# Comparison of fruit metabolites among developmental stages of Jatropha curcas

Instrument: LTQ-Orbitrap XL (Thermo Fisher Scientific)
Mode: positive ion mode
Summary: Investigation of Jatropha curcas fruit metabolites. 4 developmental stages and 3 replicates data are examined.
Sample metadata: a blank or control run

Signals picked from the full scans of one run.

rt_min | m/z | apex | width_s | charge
0.16 | 309.987 | 2.1e4 | 8 | -
0.16 | 235.192 | 2.0e4 | 15 | -
0.20 | 330.263 | 2.0e4 | 64 | -
0.20 | 296.206 | 1.6e4 | 19 | -
0.23 | 294.155 | 1.9e4 | 13 | -
0.35 | 198.857 | 1.9e4 | 23 | -
0.42 | 189.112 | 1.7e4 | 19 | -
0.51 | 309.986 | 2.0e4 | 15 | -
0.54 | 553.595 | 2.4e4 | 15 | -
0.54 | 295.226 | 1.9e4 | 148 | -
0.54 | 1125.684 | 1.8e4 | 27 | -
0.58 | 822.407 | 2.0e4 | 40 | -
0.61 | 139.112 | 1.9e4 | 17 | -
0.64 | 102.093 | 2.5e4 | 36 | -
0.64 | 198.852 | 2.2e4 | 36 | -
0.64 | 1080.885 | 2.0e4 | 11 | -
0.70 | 121.086 | 1.7e4 | 19 | -
0.73 | 102.092 | 2.1e4 | 17 | -
0.73 | 545.943 | 2.0e4 | 24 | -
0.76 | 235.175 | 5.8e4 | 23 | -
0.80 | 348.346 | 2.1e4 | 21 | -
0.80 | 194.138 | 2.0e4 | 90 | -
0.80 | 180.113 | 1.9e4 | 36 | -
0.80 | 261.184 | 1.9e4 | 30 | -
0.80 | 209.117 | 1.7e4 | 34 | -
0.83 | 260.149 | 1.8e4 | 19 | -
0.83 | 129.054 | 1.8e4 | 88 | -
0.86 | 118.068 | 1.9e4 | 38 | -
0.86 | 242.211 | 1.8e4 | 21 | -
0.95 | 685.202 | 2.1e4 | 36 | -
0.95 | 273.040 | 1.9e4 | 68 | -
0.98 | 307.989 | 2.2e4 | 51 | -
0.98 | 178.036 | 1.9e4 | 38 | -
0.98 | 297.076 | 1.6e4 | 15 | -
1.05 | 577.869 | 2.6e4 | 15 | -
1.05 | 282.221 | 1.7e4 | 17 | -
1.08 | 235.191 | 2.3e4 | 41 | -
1.08 | 198.850 | 2.2e4 | 51 | -
1.11 | 328.248 | 1.8e4 | 15 | -
1.11 | 210.061 | 1.8e4 | 34 | -
1.14 | 211.092 | 1.7e4 | 24 | -
1.17 | 100.076 | 2.0e4 | 90 | -
1.17 | 179.070 | 1.9e4 | 11 | -
1.17 | 208.154 | 1.9e4 | 9 | -
1.17 | 217.143 | 1.8e4 | 30 | -
1.20 | 235.190 | 2.4e4 | 52 | -
1.23 | 324.237 | 2.3e4 | 69 | -
1.23 | 754.069 | 1.7e4 | 13 | -
1.23 | 376.049 | 1.7e4 | 17 | -
1.27 | 1125.683 | 2.1e4 | 32 | -
1.27 | 151.112 | 1.8e4 | 39 | -
1.27 | 198.848 | 1.8e4 | 34 | -
1.27 | 136.133 | 1.7e4 | 86 | -
1.33 | 153.016 | 3.0e4 | 28 | -
1.33 | 315.308 | 2.3e4 | 107 | -
1.33 | 294.155 | 2.0e4 | 61 | -
1.33 | 145.122 | 1.8e4 | 28 | -
1.33 | 1139.651 | 1.7e4 | 60 | -
1.33 | 470.356 | 1.6e4 | 21 | -
1.33 | 270.214 | 1.6e4 | 13 | -
1.36 | 380.041 | 3.3e4 | 28 | -
1.36 | 196.091 | 2.1e4 | 71 | -
1.39 | 179.064 | 2.0e4 | 30 | -
1.39 | 296.979 | 1.7e4 | 43 | -
1.45 | 545.943 | 2.2e4 | 65 | -
1.45 | 759.221 | 1.7e4 | 41 | -
1.48 | 376.030 | 2.1e4 | 26 | -
1.48 | 577.964 | 1.7e4 | 11 | -
1.55 | 228.167 | 2.1e4 | 140 | -
1.55 | 111.117 | 1.8e4 | 69 | -
1.55 | 810.889 | 1.8e4 | 32 | -
1.58 | 298.237 | 2.3e4 | 35 | -
1.58 | 116.976 | 1.7e4 | 26 | -
1.58 | 237.019 | 1.6e4 | 81 | -
1.61 | 172.055 | 2.1e4 | 105 | -
1.61 | 253.252 | 2.1e4 | 114 | -
1.61 | 159.113 | 1.9e4 | 108 | -
1.61 | 352.339 | 1.9e4 | 17 | -
1.64 | 235.186 | 4.3e4 | 13 | -
1.64 | 553.595 | 1.9e4 | 21 | -
1.64 | 186.112 | 1.9e4 | 50 | -
1.64 | 1125.684 | 1.7e4 | 9 | -
1.64 | 202.107 | 1.7e4 | 15 | -
1.67 | 822.407 | 2.4e4 | 89 | -
1.67 | 330.263 | 1.9e4 | 22 | -
1.70 | 191.164 | 1.9e4 | 39 | -
1.76 | 235.176 | 5.9e4 | 20 | -
1.76 | 320.315 | 1.9e4 | 47 | -
1.76 | 179.070 | 1.7e4 | 43 | -
1.76 | 260.149 | 1.7e4 | 17 | -
1.76 | 282.221 | 1.7e4 | 47 | -
1.80 | 261.185 | 1.9e4 | 61 | -
1.80 | 311.001 | 1.8e4 | 15 | -
1.80 | 197.081 | 1.6e4 | 11 | -
1.83 | 300.216 | 1.7e4 | 58 | -
1.86 | 198.851 | 2.3e4 | 45 | -
1.86 | 213.112 | 2.3e4 | 65 | -
1.86 | 227.127 | 2.1e4 | 123 | -
1.86 | 309.227 | 2.0e4 | 79 | -
1.86 | 273.040 | 2.0e4 | 26 | -
1.86 | 310.222 | 1.9e4 | 30 | -
1.86 | 188.740 | 1.7e4 | 54 | -
1.89 | 243.195 | 2.9e4 | 80 | -
1.92 | 751.068 | 2.6e4 | 142 | -
1.92 | 283.115 | 1.8e4 | 11 | -
1.95 | 376.048 | 2.1e4 | 13 | -
1.95 | 1104.704 | 2.0e4 | 91 | -
1.98 | 235.191 | 2.2e4 | 35 | -
1.98 | 165.091 | 1.9e4 | 15 | -
2.01 | 209.117 | 2.0e4 | 22 | -
2.01 | 1125.683 | 1.9e4 | 46 | -
2.01 | 1080.216 | 1.9e4 | 17 | -
2.01 | 380.041 | 1.8e4 | 20 | -
2.04 | 271.263 | 1.6e4 | 48 | -
2.07 | 235.169 | 5.6e4 | 97 | -
2.07 | 256.227 | 2.3e4 | 82 | -
2.07 | 302.305 | 1.9e4 | 50 | -
2.07 | 307.989 | 1.8e4 | 30 | -
2.07 | 100.076 | 1.8e4 | 24 | -
2.11 | 235.174 | 6.4e4 | 9 | -
2.11 | 178.036 | 2.2e4 | 41 | -
2.14 | 235.187 | 4.8e4 | 19 | -
2.14 | 244.238 | 2.9e4 | 210 | -
2.14 | 281.081 | 2.2e4 | 84 | -
2.14 | 196.118 | 2.1e4 | 31 | -
2.14 | 242.211 | 2.0e4 | 26 | -
2.14 | 146.071 | 1.9e4 | 24 | -
2.14 | 189.131 | 1.7e4 | 56 | -
2.17 | 297.076 | 1.8e4 | 26 | -
2.17 | 136.133 | 1.7e4 | 30 | -
2.17 | 246.242 | 1.6e4 | 15 | -
2.20 | 173.099 | 1.6e4 | 24 | -
2.23 | 548.596 | 2.8e4 | 108 | -
2.23 | 541.614 | 2.4e4 | 61 | -
2.26 | 259.209 | 2.5e4 | 231 | -
2.26 | 626.277 | 2.1e4 | 22 | -
2.29 | 235.174 | 6.0e4 | 17 | -
2.29 | 118.068 | 1.8e4 | 24 | -
2.29 | 376.026 | 1.7e4 | 15 | -
2.32 | 380.041 | 2.5e4 | 63 | -
2.32 | 158.089 | 2.0e4 | 95 | -
2.32 | 330.263 | 1.9e4 | 41 | -
2.35 | 238.085 | 1.8e4 | 33 | -
2.38 | 262.165 | 1.7e4 | 22 | -
2.41 | 198.853 | 2.0e4 | 56 | -
2.44 | 286.201 | 2.3e4 | 30 | -
2.48 | 235.175 | 5.4e4 | 20 | -
2.48 | 320.315 | 1.8e4 | 26 | -
2.51 | 181.158 | 2.1e4 | 24 | -
2.51 | 376.046 | 2.0e4 | 58 | -
2.51 | 191.092 | 1.9e4 | 21 | -
2.51 | 190.107 | 1.6e4 | 19 | -
2.54 | 810.450 | 1.6e4 | 20 | -
2.54 | 148.097 | 1.6e4 | 22 | -
2.57 | 545.943 | 3.3e4 | 22 | -
2.57 | 563.330 | 1.9e4 | 17 | 2
2.57 | 164.136 | 1.8e4 | 58 | -
2.57 | 116.976 | 1.8e4 | 45 | -
2.60 | 307.990 | 2.0e4 | 24 | -
2.60 | 282.221 | 1.7e4 | 52 | -
2.63 | 541.615 | 2.6e4 | 30 | -
2.63 | 111.117 | 2.3e4 | 205 | -
2.63 | 238.085 | 2.2e4 | 190 | -
2.63 | 829.389 | 2.2e4 | 67 | -
2.63 | 198.857 | 2.1e4 | 19 | -
2.66 | 411.700 | 3.0e4 | 17 | -
2.66 | 125.096 | 2.4e4 | 89 | -
2.66 | 548.931 | 2.2e4 | 28 | -
2.66 | 1149.762 | 1.9e4 | 24 | -
2.69 | 235.185 | 5.7e4 | 30 | -
2.69 | 819.915 | 3.3e4 | 30 | -
2.69 | 287.240 | 2.2e4 | 86 | -
2.69 | 198.855 | 1.8e4 | 47 | -
2.72 | 169.158 | 2.3e4 | 125 | -
2.72 | 188.734 | 2.2e4 | 117 | -
2.72 | 352.339 | 1.9e4 | 67 | -
2.72 | 194.138 | 1.7e4 | 73 | -
2.75 | 551.852 | 5.4e4 | 32 | -
2.75 | 470.356 | 1.8e4 | 20 | -
2.79 | 197.058 | 2.2e4 | 138 | -
2.79 | 352.248 | 1.8e4 | 11 | -
2.79 | 293.195 | 1.7e4 | 22 | -
2.82 | 554.175 | 2.1e4 | 26 | -
2.82 | 185.135 | 2.0e4 | 127 | -
2.82 | 166.107 | 1.7e4 | 20 | -
2.82 | 132.102 | 1.6e4 | 34 | -
2.85 | 200.136 | 2.7e4 | 181 | -
2.85 | 173.099 | 2.2e4 | 52 | -
2.85 | 829.890 | 1.8e4 | 15 | -
2.88 | 534.935 | 1.8e4 | 20 | -
2.88 | 270.214 | 1.7e4 | 32 | -
2.91 | 235.169 | 6.2e4 | 56 | -
2.91 | 281.081 | 2.4e4 | 19 | -
2.91 | 223.205 | 2.2e4 | 112 | -
2.94 | 1081.219 | 2.7e4 | 22 | -
2.94 | 196.118 | 2.3e4 | 89 | -
2.94 | 179.063 | 2.1e4 | 87 | -
2.94 | 225.037 | 1.9e4 | 24 | -
2.97 | 548.597 | 2.5e4 | 32 | -
2.97 | 829.388 | 2.1e4 | 39 | -
